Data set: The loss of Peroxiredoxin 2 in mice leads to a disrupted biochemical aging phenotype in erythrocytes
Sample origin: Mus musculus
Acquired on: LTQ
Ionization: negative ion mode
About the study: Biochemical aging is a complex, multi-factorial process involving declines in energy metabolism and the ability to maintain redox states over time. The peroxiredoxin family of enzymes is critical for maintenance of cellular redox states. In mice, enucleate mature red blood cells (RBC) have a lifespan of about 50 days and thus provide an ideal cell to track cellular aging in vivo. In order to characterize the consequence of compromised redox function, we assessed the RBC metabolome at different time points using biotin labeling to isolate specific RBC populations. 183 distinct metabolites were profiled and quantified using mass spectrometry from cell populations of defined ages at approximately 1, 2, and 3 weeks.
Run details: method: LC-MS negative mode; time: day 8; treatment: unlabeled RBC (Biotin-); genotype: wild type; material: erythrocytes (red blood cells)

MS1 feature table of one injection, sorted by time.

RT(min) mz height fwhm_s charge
1.44 207.1 2.8e3 4 -
1.46 344.5 1.4e3 3 -
1.47 238.1 2.6e3 2 -
1.47 259.0 2.0e3 3 -
1.47 469.1 2.3e3 2 1
1.50 480.2 5.5e3 2 1
1.50 268.1 1.9e3 2 -
1.50 315.8 1.6e3 3 -
1.50 204.1 1.4e3 14 -
1.50 228.2 4.2e3 3 -
1.51 302.2 2.2e3 3 -
1.51 247.1 1.5e3 3 -
1.52 280.5 2.1e3 14 -
1.52 206.5 2.0e3 4 -
1.53 363.1 3.9e3 2 -
1.53 242.1 2.7e3 2 -
1.53 240.1 1.7e3 2 -
1.53 216.2 1.7e3 3 -
1.53 300.4 1.4e3 9 -
1.53 808.1 3.3e3 2 1
1.53 355.1 2.6e3 2 -
1.53 236.6 1.5e3 4 -
1.54 259.2 5.4e3 2 1
1.54 237.2 3.9e3 2 -
1.54 206.2 1.9e3 3 -
1.54 400.4 1.4e3 2 -
1.55 222.1 2.2e3 4 -
1.55 244.2 1.6e3 6 -
1.56 298.6 1.5e3 5 -
1.57 353.1 1.6e3 4 -
1.57 144.3 4.7e3 5 -
1.58 301.1 2.3e3 5 -
1.58 250.8 1.6e3 9 -
1.59 328.8 2.1e3 11 -
1.60 417.0 3.0e3 3 1
1.60 122.3 1.5e4 12 -
1.60 236.2 3.4e3 3 -
1.62 338.5 1.8e3 11 -
1.62 372.3 1.4e3 6 -
1.63 420.1 2.0e3 3 -
1.63 325.0 1.6e3 3 -
1.63 320.6 1.6e3 10 -
1.64 160.3 2.8e3 11 -
1.64 272.2 1.6e3 3 -
1.64 328.1 1.4e3 6 -
1.65 193.0 2.7e3 3 -
1.65 246.0 1.7e3 11 -
1.66 228.3 2.9e3 4 -
1.66 190.2 5.1e3 2 -
1.67 380.6 2.0e3 2 -
1.67 498.1 1.7e3 3 -
1.68 338.9 1.4e3 4 -
1.69 300.9 1.9e3 4 -
1.69 443.1 1.6e3 2 -
1.70 251.2 2.5e3 3 -
1.70 267.1 2.3e3 7 -
1.70 260.4 1.4e3 3 -
1.71 122.3 1.5e4 11 -
1.71 338.0 1.6e3 3 -
1.72 513.0 3.2e3 3 1
1.72 356.7 1.5e3 3 -
1.73 383.2 2.6e3 2 -
1.73 154.1 2.3e3 6 -
1.73 421.0 1.5e3 3 -
1.73 244.8 3.3e3 22 -
1.76 132.2 3.3e3 22 -
1.76 397.2 2.2e3 2 1
1.76 203.1 1.6e3 21 -
1.76 120.3 2.7e3 4 -
1.78 390.1 1.5e3 1 1
1.79 457.0 2.8e3 2 1
1.79 518.7 2.1e3 2 -
1.79 372.7 2.0e3 9 -
1.79 326.9 1.9e3 9 -
1.79 434.1 3.8e3 3 -
1.79 316.6 2.1e3 11 -
1.79 258.3 1.6e3 4 -
1.80 244.3 2.3e3 4 -
1.80 407.1 1.6e3 2 -
1.81 209.1 3.6e3 2 -
1.82 292.0 2.0e3 3 -
1.82 261.1 1.6e3 11 -
1.83 189.1 1.3e4 2 -
1.83 190.3 3.8e3 4 -
1.83 328.7 2.6e3 9 -
1.83 387.2 2.1e3 1 -
1.83 338.6 1.6e3 9 -
1.84 193.1 1.6e4 2 -
1.84 144.3 3.5e3 21 -
1.84 192.1 2.3e3 3 -
1.84 328.3 1.8e3 5 -
1.84 341.1 1.8e3 2 -
1.84 332.8 1.5e3 3 -
1.84 313.2 1.4e3 2 -
1.86 250.4 1.8e3 8 -
1.86 303.2 1.5e3 7 -
1.86 272.1 2.2e3 5 -
1.87 301.0 1.6e3 6 -
1.87 260.7 1.6e3 2 -
1.87 198.1 1.4e3 3 -
1.88 570.3 2.2e3 2 -
1.88 323.9 1.5e3 2 -
1.89 339.0 1.8e3 4 -
1.89 267.0 1.8e3 8 -
1.89 345.1 7.0e3 3 -
1.89 607.9 4.1e3 3 -
1.89 239.1 3.9e3 3 -
1.89 434.0 3.4e3 4 -
1.89 480.8 2.5e3 2 1
1.89 344.5 2.1e3 4 -
1.89 479.2 1.6e3 3 -
1.89 325.0 1.5e3 12 -
1.89 275.0 1.4e3 8 -
1.89 630.1 1.4e3 1 1
1.90 218.0 1.6e4 2 -
1.90 234.0 1.1e4 3 1
1.90 233.2 8.0e3 2 -
1.90 367.3 6.6e3 2 1
1.90 217.1 5.2e3 4 -
1.90 219.1 5.1e3 3 -
1.90 268.0 4.1e3 3 -
1.90 208.2 3.6e3 2 -
1.90 715.4 2.4e3 2 -
1.90 204.2 1.9e3 2 -
1.90 478.3 1.8e3 2 -
1.90 322.7 1.7e3 5 -
1.90 220.2 1.6e3 2 -
1.90 578.1 1.5e3 2 -
1.91 170.3 5.2e3 4 -
1.91 188.1 3.3e3 10 -
1.91 346.0 2.9e3 2 -
1.91 562.2 1.7e3 2 1
1.91 366.5 1.6e3 3 -
1.91 274.1 1.6e3 4 -
1.91 210.1 1.5e3 10 -
1.91 359.1 1.5e3 3 -
1.92 451.1 1.6e3 3 -
1.92 316.4 1.5e3 6 -
1.93 164.1 7.5e3 3 -
1.93 295.2 4.1e3 2 1
1.93 443.1 2.8e3 3 1
1.93 758.1 2.4e3 2 1
1.93 442.4 1.4e3 2 -
1.94 223.1 3.4e3 3 -
1.94 441.3 1.5e3 2 -
1.95 221.1 2.3e3 4 -
1.96 328.2 2.0e3 4 -
1.96 266.3 1.8e3 4 -
1.98 194.3 3.1e3 5 -
1.98 229.0 5.6e3 12 -
1.98 350.5 1.5e3 4 -
1.99 363.1 2.2e3 3 -
1.99 261.0 1.7e3 8 -
2.01 205.1 7.7e3 2 1
2.01 132.2 4.1e3 3 -
2.01 244.8 3.1e3 12 -
2.01 313.0 1.8e3 6 -
2.02 160.2 1.8e3 19 -
2.02 344.6 1.7e3 6 -
2.03 316.6 2.2e3 7 -
2.03 266.5 1.6e3 4 -
2.04 228.3 3.4e3 9 -
2.04 372.8 2.2e3 8 -
2.04 330.6 2.0e3 11 -
2.05 443.1 6.8e3 2 1
2.05 363.1 1.4e3 5 -
2.06 402.0 4.4e3 3 1
2.06 427.1 2.7e3 3 1
2.06 271.3 2.4e3 7 -
2.07 250.8 2.2e3 4 -
2.08 758.1 2.8e3 3 1
2.09 328.5 2.1e3 6 -
2.11 222.1 1.8e3 3 -
2.11 485.2 1.4e3 2 -
2.11 326.8 2.0e3 2 -
2.12 156.3 1.7e3 5 -
2.13 670.2 1.6e3 2 -
2.14 231.1 2.8e3 8 -
2.14 462.4 2.0e3 3 -
2.14 338.2 1.5e3 3 -
2.14 307.9 1.4e3 5 -
2.14 439.3 1.1e4 3 1
2.14 292.0 5.4e3 3 -
2.14 939.4 4.2e3 1 -
2.14 455.1 2.6e3 2 -
2.14 293.1 2.1e3 5 -
2.14 427.1 1.8e3 1 1
2.14 326.1 1.7e3 3 -
2.14 224.2 1.7e3 2 -
2.14 350.8 1.5e3 4 -
2.14 287.2 1.4e3 5 -
2.15 647.6 4.0e3 3 1
2.15 438.3 2.6e3 2 -
2.15 320.6 2.5e3 3 -
2.15 276.3 2.1e3 3 -
2.15 859.2 1.4e3 3 1
2.15 286.3 1.4e3 7 -
2.16 339.3 5.1e3 2 1
2.16 623.4 1.8e3 3 -
2.16 206.4 5.6e3 3 -
2.16 670.1 1.8e3 2 1
2.16 646.8 1.6e3 3 -
2.16 338.6 1.5e3 6 -
2.17 203.1 3.4e3 2 -
2.17 120.2 2.4e3 6 -
2.17 291.1 2.0e3 4 -
2.17 204.3 1.5e3 8 -
2.17 454.5 1.5e3 3 -
2.18 373.1 1.7e3 2 -
2.18 246.1 1.4e3 9 -
2.19 220.2 1.4e3 4 -
2.19 316.4 1.9e3 3 -
2.19 222.4 1.4e3 3 -
2.20 156.3 2.1e3 3 -
2.20 381.0 1.4e3 4 1
2.22 192.2 2.5e3 3 -
2.22 381.3 1.5e3 2 -
2.22 247.1 1.4e3 3 -
2.23 784.2 5.5e3 2 1
2.24 191.2 3.1e3 3 -
2.24 242.2 1.9e3 8 -
2.24 373.3 1.6e3 4 -
2.24 306.3 1.4e3 2 -
2.25 244.3 2.1e3 12 -
2.25 453.0 1.6e3 3 1
2.25 328.1 1.4e3 8 -
2.25 233.1 1.5e3 14 -
2.25 325.1 1.4e3 4 -
2.26 312.7 2.2e3 3 -
2.26 270.2 1.9e3 11 -
2.26 206.1 1.4e3 5 -
2.27 280.4 2.6e3 6 -
2.27 326.6 2.1e3 6 -
2.27 345.0 1.5e3 4 -
2.27 529.3 1.4e3 2 -
2.28 252.5 2.0e3 4 -
2.29 120.2 2.8e3 3 -
2.29 558.0 2.4e3 1 1
2.29 299.3 1.9e3 7 -
2.29 417.3 3.1e3 1 -
2.30 254.6 7.0e3 13 -
2.30 235.1 1.5e3 3 -
2.31 391.0 1.4e3 3 -
2.32 132.3 4.9e3 4 -
2.32 400.5 1.5e3 2 -
2.32 272.2 1.4e3 5 -
2.32 316.6 2.1e3 12 -
2.32 275.0 1.4e3 8 -
2.33 338.9 1.6e3 4 -
2.35 383.2 7.9e3 2 1
2.36 267.1 2.2e3 5 -
2.37 314.3 1.5e3 10 -
2.38 259.0 2.2e3 4 -
2.38 350.3 1.7e3 6 -
2.38 266.4 1.5e3 11 -
2.39 339.5 1.4e3 7 -
2.41 144.3 6.2e3 18 -
2.41 228.3 3.9e3 12 -
2.41 265.1 1.4e3 8 -
2.42 372.7 2.3e3 22 -
2.42 327.1 1.9e3 7 -
2.43 206.1 5.8e3 2 -
2.43 301.0 1.9e3 7 -
2.44 238.1 2.8e3 2 -
2.44 316.3 1.8e3 2 -
2.44 296.3 1.4e3 7 -
2.45 417.4 2.7e3 3 -
2.45 293.3 1.8e3 2 -
2.46 358.2 2.6e3 2 1
2.46 363.1 1.5e3 4 -
2.47 340.9 1.4e3 14 -
2.47 454.9 1.4e3 2 -
2.48 126.3 1.1e4 2 -
2.48 315.8 2.1e3 2 -
2.48 273.1 1.5e3 5 -
2.48 272.1 4.4e3 3 -
2.48 160.2 2.0e3 21 -
2.48 315.0 1.6e3 5 -
2.49 216.2 1.8e3 7 -
2.49 327.1 1.5e3 4 -
2.50 309.2 1.5e3 2 -
2.50 286.4 1.4e3 2 -
2.51 330.3 2.3e3 10 -
2.51 373.0 2.8e3 5 -
2.52 427.3 6.1e3 2 1
2.52 250.8 3.8e3 12 -
2.52 237.1 3.1e3 5 -
2.52 298.5 1.7e3 3 -
2.53 328.4 2.4e3 4 -
2.54 148.1 8.1e3 2 -
2.54 344.6 1.4e3 3 -
2.54 156.5 3.2e3 4 -
2.56 267.1 2.9e3 5 -
2.57 206.3 1.9e3 5 -
2.58 357.0 6.8e3 2 1
2.58 439.2 1.4e3 10 -
2.58 326.3 1.4e3 7 -
2.59 558.0 1.8e3 2 -
2.60 240.1 1.8e3 3 -
2.61 170.3 4.0e3 4 -
2.61 389.1 2.4e3 2 1
2.62 120.3 4.6e3 9 -
2.62 286.6 1.5e3 5 -
2.62 345.0 1.4e3 2 -
2.62 250.2 1.4e3 3 -
2.64 194.2 5.8e3 2 -
2.64 364.2 2.3e3 45 -
2.64 333.0 1.6e3 2 -
2.64 464.7 1.4e3 5 -
2.64 338.5 1.4e3 5 -
2.65 236.2 1.5e3 7 -
2.66 270.5 2.1e3 4 -
2.66 524.6 1.4e3 4 -
2.67 286.8 3.7e3 3 -
2.67 225.2 2.5e3 6 -
2.67 314.8 1.7e3 7 -
2.67 539.7 1.6e3 3 -
2.68 471.3 5.6e3 2 1
2.68 417.3 2.1e3 5 -
2.69 144.3 3.8e3 9 -
2.69 206.2 1.9e3 5 -
2.69 156.2 1.6e3 8 -
2.70 187.1 9.1e3 2 -
2.70 237.1 2.7e3 5 -
2.70 316.8 2.6e3 4 -
2.70 242.5 2.3e3 8 -
2.71 367.1 2.4e3 4 -
2.71 156.4 2.3e3 3 -
2.71 333.6 2.1e3 5 -
2.71 460.1 1.5e3 3 -
2.71 339.0 1.5e3 3 -
2.72 328.0 1.9e3 4 -
2.72 249.1 1.7e3 12 -
2.72 422.4 1.7e3 2 -
2.73 329.0 2.1e3 7 -
2.73 203.0 6.0e3 3 -
2.73 366.3 1.5e3 4 -
2.74 238.1 4.0e3 3 -
2.74 204.1 1.6e3 4 -
2.74 222.2 1.6e3 3 -
2.74 374.1 1.5e3 5 -
2.76 177.1 5.1e3 3 -
2.76 178.2 1.4e4 2 -
2.76 228.2 2.3e3 5 -
2.76 418.5 1.6e3 3 -
2.76 330.8 1.6e3 10 -
2.77 206.5 2.2e3 4 -
2.77 338.7 1.6e3 5 -
2.79 191.1 2.9e3 3 -
2.79 328.4 2.5e3 4 -
2.79 334.6 2.4e3 9 1
2.79 350.7 2.1e3 5 -
2.79 273.0 1.6e3 8 -
2.79 300.3 1.6e3 4 -
2.79 437.8 1.4e3 7 1
2.79 425.3 1.4e3 4 -
2.79 325.0 1.6e3 8 -
2.80 414.3 2.2e3 2 1
2.81 413.2 4.7e3 3 -
2.81 515.4 4.7e3 2 -
2.81 434.7 1.5e3 2 -
2.82 228.9 1.0e4 16 -
2.82 356.7 2.3e3 7 1
2.82 238.5 1.8e3 6 -
2.82 412.2 1.5e3 3 -
2.82 326.1 1.4e3 4 -
2.82 339.1 1.6e3 4 -
2.83 312.4 2.8e3 15 -
2.83 251.1 2.0e3 5 -
2.83 456.4 1.5e3 4 -
2.84 250.7 4.2e3 4 -
2.84 328.7 2.4e3 4 -
2.84 400.1 1.8e3 3 -
2.85 372.7 2.9e3 16 -
2.86 212.3 5.3e3 5 -
2.86 300.8 1.9e3 3 -
2.87 267.0 2.6e3 15 -
2.88 223.0 7.7e3 2 1
2.88 365.5 3.7e3 2 -
2.88 285.1 3.6e3 3 -
2.88 367.5 1.7e3 6 -
2.88 250.2 1.6e3 2 -
2.89 421.1 8.8e3 3 1
2.89 296.0 5.6e3 3 -
2.89 820.9 4.2e3 2 -
2.89 217.0 3.2e3 6 -
2.89 435.1 2.8e3 2 -
2.89 293.3 2.2e3 3 -
2.89 823.1 2.1e3 3 -
2.89 325.9 1.9e3 3 -
2.89 329.3 1.5e3 4 -
2.90 419.1 1.3e4 3 1
2.90 234.0 1.2e4 2 -
2.90 236.0 9.1e3 2 -
2.90 258.3 5.9e3 3 -
2.90 494.9 5.3e3 3 1
2.90 235.1 4.0e3 3 -
2.90 639.9 3.8e3 3 1
2.90 818.9 3.1e3 2 1
2.90 822.8 2.6e3 3 -
